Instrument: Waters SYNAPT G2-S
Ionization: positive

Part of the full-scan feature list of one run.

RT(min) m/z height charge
7.19 301.216 6.6e3 -
7.19 246.134 5.9e3 -
7.19 343.165 5.3e3 -
7.19 357.248 5.3e3 -
7.19 464.250 5.2e3 -
7.19 560.341 4.6e3 -
7.19 468.280 3.9e3 -
7.19 200.128 3.8e3 -
7.19 575.308 3.8e3 -
7.19 544.336 3.2e3 -
7.19 593.207 2.7e3 -
7.19 260.160 2.5e3 -
7.19 613.292 2.3e3 -
7.19 144.048 2.2e3 -
7.19 213.124 2.2e3 -
7.19 590.193 1.8e3 -
7.19 453.210 1.6e3 -
7.19 395.168 1.5e3 -
7.19 194.154 1.4e3 -
7.19 574.220 1.4e3 -
7.19 147.077 1.3e3 -
7.26 716.304 3.0e3 -
7.26 482.285 1.9e3 -
7.26 836.235 1.7e3 -
7.26 287.243 1.4e3 -
7.34 189.134 9.3e3 -
7.34 154.084 9.6e2 -
7.40 132.102 9.6e3 -
7.40 273.121 9.3e3 -
7.40 159.065 5.3e3 -
7.40 114.051 1.8e3 -
7.40 375.105 1.5e3 -
7.48 587.142 2.6e3 -
7.48 159.117 2.2e3 -
7.48 183.116 1.1e3 -
7.48 169.101 5.6e2 -
7.48 160.902 5.5e2 -
7.48 515.536 5.3e2 -
7.54 339.267 2.5e3 -
7.54 835.238 2.0e3 -
7.54 615.290 1.9e3 -
7.54 161.132 1.8e3 -
7.54 275.200 1.7e3 -
7.54 168.088 1.6e3 -
7.54 150.058 1.4e3 -
7.54 135.117 1.4e3 -
7.54 221.153 1.3e3 -
7.54 310.202 1.1e3 -
7.54 497.303 1.0e3 -
7.54 176.876 9.9e2 -
7.54 201.164 8.6e2 -
7.54 189.164 8.3e2 -
7.54 156.077 8.2e2 -
7.54 450.264 7.8e2 -
7.54 243.212 6.8e2 -
7.54 459.473 6.2e2 -
7.54 237.163 5.3e2 -
7.54 477.151 4.7e2 -
7.60 412.283 9.4e3 -
7.60 240.109 7.9e3 -
7.60 430.294 4.3e3 -
7.60 464.263 2.4e3 -
7.60 534.294 2.1e3 -
7.60 615.177 1.9e3 -
7.60 269.160 1.9e3 -
7.60 341.017 1.5e3 -
7.60 348.325 9.7e2 -
7.60 665.353 8.4e2 -
7.60 561.265 7.8e2 -
7.60 105.070 5.5e2 -
7.60 287.201 4.6e2 -
7.82 282.067 1.0e4 -
7.82 433.247 6.3e3 -
7.82 771.378 5.3e3 1
7.82 479.261 2.1e3 -
7.82 760.377 1.9e3 1
7.82 266.093 1.9e3 -
7.82 674.309 1.3e3 -
7.82 504.272 1.1e3 -
7.82 356.133 8.8e2 -
7.82 233.154 6.5e2 -
7.82 149.024 5.5e2 -
7.88 141.048 8.1e3 -
7.88 795.057 5.8e3 -
7.88 402.283 5.5e3 -
7.88 813.028 4.2e3 -
7.88 833.012 3.2e3 -
7.88 603.237 2.4e3 -
7.88 834.229 2.4e3 -
7.88 632.298 2.4e3 -
7.88 685.298 2.3e3 -
7.88 547.193 2.2e3 -
7.88 244.111 1.9e3 -
7.88 674.317 1.8e3 -
7.88 316.235 1.5e3 -
7.88 222.170 1.3e3 -
7.88 299.139 9.3e2 -
7.88 590.320 9.2e2 -
7.88 327.202 8.6e2 -
7.96 811.030 1.2e4 -
